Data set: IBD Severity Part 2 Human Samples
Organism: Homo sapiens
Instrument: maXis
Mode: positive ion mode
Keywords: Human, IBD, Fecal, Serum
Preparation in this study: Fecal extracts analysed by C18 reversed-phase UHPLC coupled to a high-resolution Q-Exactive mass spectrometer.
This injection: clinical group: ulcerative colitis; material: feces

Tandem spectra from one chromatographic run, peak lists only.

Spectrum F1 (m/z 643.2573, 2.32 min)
229.067	23
240.077	30
300.095	28
321.101	53
329.946	27
330.108	100
332.108	21
444.351	14
463.178	21
583.223	29

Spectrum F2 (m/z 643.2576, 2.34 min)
321.103	59
330.104	100
331.111	28
523.202	24
583.193	24
602.027	55
622.023	23
625.223	38

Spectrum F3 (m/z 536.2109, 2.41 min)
85.029	6
97.028	15
110.074	3
127.037	6
143.065	5
148.040	7
154.051	4
160.038	9
166.050	39
167.057	5
174.057	3
178.039	3
180.067	3
188.032	4
190.050	6
202.047	7
207.050	4
208.061	5
220.059	3
244.060	7
245.064	3
262.070	14
280.082	24
298.092	100
299.094	18
300.097	4
518.183	4

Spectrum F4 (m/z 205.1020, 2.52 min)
77.038	1
89.038	3
90.047	2
91.055	30
92.057	2
103.054	5
105.069	2
115.055	57
116.058	10
117.058	38
118.065	100
119.068	7
127.055	2
128.051	2
130.066	25
131.069	3
132.080	18
140.050	2
142.065	24
143.073	53
144.080	19
145.083	2
146.060	21
147.063	3
155.060	2
159.093	4
170.060	6
171.065	1

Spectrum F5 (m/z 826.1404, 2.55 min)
188.071	56
205.096	13
441.195	5
499.041	7
622.029	100
623.031	20
716.183	6
744.377	5

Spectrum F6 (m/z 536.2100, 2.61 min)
85.028	74
97.028	74
99.044	9
103.040	13
127.039	36
127.075	12
136.040	21
143.070	58
145.050	14
154.050	70
160.038	12
162.054	11
166.051	26
173.078	9
178.050	40
185.080	11
190.049	15
196.060	96
202.051	11
203.093	18
208.063	25
220.060	17
244.062	13
262.072	24
280.081	53
298.091	100
299.096	20
316.102	51

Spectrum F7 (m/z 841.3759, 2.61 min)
97.028	16
127.040	8
143.070	100
145.049	5
155.072	8
167.075	6
173.082	10
185.080	11
186.084	4
203.091	65
204.096	12
221.103	29
441.184	7
447.101	5
651.559	5

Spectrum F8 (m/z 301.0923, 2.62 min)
84.955	7
91.055	11
93.051	6
109.052	10
110.049	5
124.023	9
126.054	5
130.064	6
142.033	14
148.043	6
158.057	6
164.015	31
165.016	6
170.027	100
171.031	8
172.021	8
229.141	6
232.933	5
245.132	6

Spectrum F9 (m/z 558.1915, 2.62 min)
166.049	2
169.045	4
196.063	2
217.040	2
286.958	2
289.158	2
293.085	2
298.098	2
303.104	10
304.106	2
322.061	2
333.987	2
337.082	2
345.109	2
363.125	100
364.131	20
379.092	2
393.140	2
475.469	2
514.124	4

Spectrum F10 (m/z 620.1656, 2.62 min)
125.991	5
204.976	3
259.050	6
269.939	5
277.062	4
289.946	5
290.928	4
291.943	3
319.069	9
329.960	3
331.956	9
337.081	8
351.959	7
373.964	5
393.972	13
413.981	12
415.969	12
416.958	5
455.988	20
457.987	5
475.995	18
476.990	3
477.989	41
514.123	10
540.006	100
541.005	8
558.019	36
559.018	3

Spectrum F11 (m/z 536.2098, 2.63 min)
81.034	9
85.029	44
97.029	77
109.028	10
117.053	13
127.039	25
127.076	9
136.039	24
143.071	60
145.050	8
154.050	61
160.039	19
166.050	32
178.049	44
185.082	13
190.050	11
196.060	72
197.063	9
202.050	9
203.091	12
208.061	19
220.060	19
232.061	8
262.071	34
280.082	49
298.092	100
299.098	20
316.102	41

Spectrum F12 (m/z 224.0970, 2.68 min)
67.041	4
78.033	5
79.043	39
80.014	6
91.055	10
95.038	5
105.069	6
106.066	5
107.037	43
115.055	6
117.057	38
119.048	7
130.066	6
131.074	11
132.081	25
133.080	6
135.031	100
136.032	8
142.065	5
144.081	7
145.055	8
153.041	33
158.968	6
160.076	27
172.046	5
173.040	5
188.072	12
189.068	4
